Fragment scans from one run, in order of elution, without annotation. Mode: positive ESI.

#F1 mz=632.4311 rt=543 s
{"ms2": {"137.056": 0.01,"157.125": 0.01,"181.083": 0.01,"195.099": 0.01,"237.111": 0.01,"295.151": 0.02,"311.143": 0.01,"323.147": 0.01,"327.142": 0.01,"329.161": 0.01,"611.411": 0.01,"611.904": 0.01,"629.462": 0.01,"632.431": 1.00}}

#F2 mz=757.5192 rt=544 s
{"ms2": {"115.073": 0.02,"123.041": 0.04,"184.891": 0.02,"195.105": 0.04,"209.080": 0.03,"211.092": 0.03,"237.112": 0.04,"253.140": 0.03,"255.116": 0.02,"295.149": 0.02,"335.190": 0.02,"369.188": 0.02,"397.183": 0.03,"757.520": 1.00}}

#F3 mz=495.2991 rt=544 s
{"ms2": {"123.041": 0.11,"137.058": 0.09,"184.892": 0.07,"193.086": 0.07,"195.102": 0.07,"209.077": 0.07,"221.112": 0.07,"235.131": 0.07,"237.112": 0.10,"251.126": 0.06,"293.131": 0.06,"295.154": 0.06,"493.241": 0.07,"495.301": 1.00}}

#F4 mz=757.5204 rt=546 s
{"ms2": {"123.043": 0.03,"181.082": 0.02,"193.084": 0.02,"211.096": 0.02,"309.130": 0.02,"311.147": 0.03,"323.145": 0.02,"351.177": 0.02,"367.173": 0.03,"369.190": 0.02,"381.189": 0.02,"417.372": 0.02,"755.390": 0.02,"757.521": 1.00}}

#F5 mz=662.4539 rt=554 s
{"ms2": {"123.042": 0.03,"137.058": 0.02,"179.066": 0.02,"181.083": 0.02,"197.079": 0.05,"219.137": 0.02,"295.156": 0.03,"325.167": 0.03,"351.182": 0.02,"353.202": 0.02,"640.426": 0.04,"640.932": 0.03,"660.458": 0.03,"662.453": 1.00}}

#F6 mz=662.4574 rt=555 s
{"ms2": {"123.042": 0.04,"137.057": 0.03,"195.100": 0.03,"197.081": 0.04,"211.097": 0.02,"323.146": 0.05,"357.152": 0.02,"411.201": 0.02,"640.929": 0.03,"641.430": 0.02,"659.500": 0.03,"660.341": 0.02,"662.456": 1.00}}

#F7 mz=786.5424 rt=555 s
{"ms2": {"123.041": 0.02,"197.080": 0.03,"223.097": 0.02,"237.108": 0.02,"267.121": 0.02,"283.117": 0.03,"295.146": 0.02,"311.149": 0.04,"313.158": 0.02,"368.191": 0.02,"369.151": 0.02,"397.192": 0.02,"425.217": 0.03,"786.541": 1.00}}

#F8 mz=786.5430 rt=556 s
{"ms2": {"123.041": 0.05,"137.058": 0.03,"175.132": 0.03,"181.089": 0.03,"184.074": 0.02,"195.102": 0.03,"197.079": 0.02,"209.083": 0.02,"223.097": 0.03,"237.115": 0.03,"271.116": 0.02,"311.178": 0.02,"323.154": 0.02,"786.542": 1.00}}

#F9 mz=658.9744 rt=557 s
{"ms2": {"123.041": 1.00,"157.124": 0.38,"181.087": 0.64,"195.099": 0.36,"197.077": 0.52,"209.080": 0.46,"237.109": 0.48,"255.123": 0.44,"295.155": 0.48,"343.185": 0.39,"640.429": 0.86,"640.940": 0.51,"653.332": 0.39,"657.321": 0.46}}

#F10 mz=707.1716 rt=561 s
{"ms2": {"123.041": 0.06,"179.071": 0.02,"181.084": 0.03,"209.079": 0.02,"224.067": 0.02,"237.109": 0.02,"293.142": 0.02,"299.064": 0.02,"323.149": 0.02,"355.072": 0.03,"356.075": 0.02,"357.065": 0.02,"705.511": 0.02,"707.171": 1.00}}

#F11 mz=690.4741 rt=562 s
{"ms2": {"123.042": 0.03,"137.059": 0.02,"179.103": 0.02,"197.079": 0.03,"225.047": 0.02,"237.110": 0.04,"271.117": 0.02,"295.125": 0.02,"295.159": 0.03,"311.143": 0.02,"323.146": 0.02,"385.190": 0.02,"669.966": 0.02,"690.473": 1.00}}

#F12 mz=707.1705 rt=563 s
{"ms2": {"123.041": 0.04,"137.057": 0.03,"181.087": 0.03,"223.092": 0.03,"251.125": 0.03,"349.204": 0.03,"357.068": 0.04,"363.181": 0.04,"365.187": 0.03,"421.232": 0.03,"705.383": 0.04,"705.494": 0.03,"705.540": 0.04,"707.172": 1.00}}

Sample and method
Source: Ceratotherium simum simum
Mass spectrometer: maXis
Preparation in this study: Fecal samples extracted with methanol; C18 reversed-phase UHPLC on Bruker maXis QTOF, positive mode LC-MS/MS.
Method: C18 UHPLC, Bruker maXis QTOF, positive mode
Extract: methanol
Material: feces
Project: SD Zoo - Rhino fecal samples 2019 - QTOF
